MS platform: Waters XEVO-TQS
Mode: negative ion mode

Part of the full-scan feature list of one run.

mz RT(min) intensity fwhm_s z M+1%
191.059 4.35 1.1e6 18 - -
233.066 4.38 1.8e6 41 - -
228.391 4.38 1.8e6 24 - -
218.914 4.42 1.1e6 22 - -
258.999 4.42 1.1e6 22 - -
232.681 4.42 1.1e6 20 - -
190.739 4.42 9.8e5 16 - -
172.552 4.45 1.6e6 55 - -
173.193 4.45 1.4e6 94 - -
733.353 4.45 1.3e6 10 - -
297.098 4.45 8.2e5 22 - -
61.443 4.49 1.6e6 53 - -
310.992 4.49 1.5e6 27 - -
324.695 4.49 1.4e6 18 - -
127.021 4.49 1.2e6 16 - -
227.879 4.52 3.9e6 16 - -
227.687 4.52 2.8e6 49 - -
228.327 4.52 1.7e6 61 - -
60.994 4.52 1.5e6 18 - -
297.034 4.52 1.2e6 27 - -
282.883 4.52 9.8e5 12 - -
297.226 4.55 1.3e6 18 - -
212.767 4.55 9.2e5 27 - -
172.745 4.59 1.7e6 8 - -
173.129 4.59 1.5e6 47 - -
212.703 4.59 1.4e6 41 - -
215.392 4.59 1.2e6 24 - -
212.447 4.59 1.2e6 18 - -
60.866 4.62 2.0e6 12 - -
123.883 4.62 1.7e6 20 - -
269.052 4.62 1.4e6 24 - -
190.803 4.66 1.7e6 20 - -
146.425 4.66 1.7e6 29 - -
325.463 4.66 1.6e6 49 - -
283.075 4.66 1.5e6 27 - -
213.023 4.66 1.5e6 31 - -
254.965 4.66 1.2e6 24 - -
169.415 4.66 1.1e6 35 - -
147.770 4.66 1.1e6 18 - -
232.938 4.66 9.4e5 22 - -
172.680 4.66 8.8e5 12 - -
227.943 4.69 3.5e6 39 - -
212.511 4.69 1.5e6 14 - -
215.584 4.69 1.4e6 16 - -
268.924 4.69 1.3e6 18 - -
126.637 4.69 9.5e5 16 - -
215.776 4.69 8.1e5 27 - -
325.143 4.72 2.1e6 37 - -
255.221 4.72 1.6e6 35 - -
311.120 4.72 1.4e6 39 - -
126.701 4.72 1.4e6 20 - -
215.648 4.72 1.0e6 24 - -
292.808 4.76 1.0e7 6 - -
235.947 4.76 6.3e6 8 - -
221.219 4.76 5.1e6 10 - -
221.347 4.76 4.5e6 10 - -
235.819 4.76 4.2e6 8 - -
235.563 4.76 2.4e6 14 - -
294.088 4.76 2.2e6 12 - -
172.937 4.76 1.8e6 49 - -
310.928 4.76 1.4e6 45 - -
225.061 4.79 1.2e6 31 - -
310.800 4.83 2.1e6 47 - -
215.969 4.83 1.7e6 20 - -
224.741 4.83 1.3e6 35 - -
218.722 4.83 1.2e6 29 - -
135.410 4.83 9.7e5 16 - -
94.681 4.86 3.0e6 18 - -
124.011 4.86 1.4e6 27 - -
227.431 4.86 1.2e6 16 - -
126.829 4.86 1.1e6 12 - -
228.199 4.89 2.7e6 29 - -
218.978 4.89 1.4e6 27 - -
95.321 4.89 1.2e6 16 - -
311.248 4.96 2.0e6 47 - -
297.034 4.96 2.0e6 29 - -
94.745 5.00 2.4e6 27 - -
313.938 5.00 1.4e6 24 - -
297.162 5.00 1.3e6 20 - -
336.924 5.00 1.3e6 14 - -
283.139 5.00 1.2e6 37 - -
228.071 5.03 3.6e6 37 - -
213.215 5.03 1.5e6 45 - -
219.234 5.03 1.4e6 41 - -
218.914 5.06 2.2e6 71 - -
218.786 5.06 1.6e6 82 - -
215.840 5.06 1.6e6 37 - -
215.328 5.06 1.3e6 12 - -
148.346 5.06 9.5e5 12 - -
393.268 5.06 9.4e5 16 - -
362.856 5.06 8.1e5 14 - -
215.776 5.10 2.0e6 18 - -
269.052 5.10 1.8e6 65 - -
311.312 5.10 1.3e6 27 - -
224.677 5.10 1.3e6 16 - -
123.883 5.13 1.3e6 31 - -
60.994 5.13 1.2e6 16 - -
228.903 5.13 1.1e6 14 - -
311.120 5.17 1.9e6 35 - -
296.713 5.17 1.0e6 14 - -
